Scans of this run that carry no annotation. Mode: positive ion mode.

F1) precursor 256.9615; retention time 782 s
59.0632  19, 98.9761  17, 172.9421  30, 173.1284  100, 197.1284  10, 199.1430  9, 214.9530  12, 215.1402  21, 232.9678  9, 256.9645  73

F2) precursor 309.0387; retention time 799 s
59.0641  14, 172.9424  20, 190.9522  15, 215.1432  19, 232.9655  21, 256.9701  26, 274.9756  100, 275.0957  11, 275.1963  17, 292.9870  23

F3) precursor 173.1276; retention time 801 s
54.9406  17, 69.9644  19, 71.9409  5, 89.0369  35, 98.9815  69, 130.9292  32, 131.0834  6, 131.9634  6, 155.0745  56, 173.1305  100

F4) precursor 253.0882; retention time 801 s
59.0639  36, 116.9686  33, 134.9789  2, 152.9892  2, 195.0362  100, 253.0896  8

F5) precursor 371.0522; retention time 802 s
116.9683  4, 184.8542  2, 195.0358  100, 253.0898  5, 268.9481  3, 310.9964  5, 329.0079  10, 353.0446  3, 371.0544  41

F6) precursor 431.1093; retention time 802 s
116.9679  3, 195.0355  81, 237.0824  100, 310.9990  3, 329.0078  7, 353.0420  3, 371.0542  32, 431.1125  6

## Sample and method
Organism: Rattus norvegicus
Preparation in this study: Lipid extraction from supraspinatus muscle.
Time: 60 days after surgery
Setting: left shoulder
Health: rotator cuff tear
Material: supraspinatus muscle
Project: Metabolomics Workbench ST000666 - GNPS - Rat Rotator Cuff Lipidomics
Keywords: Metabolomics Workbench, ST000666, MS analysis
MassIVE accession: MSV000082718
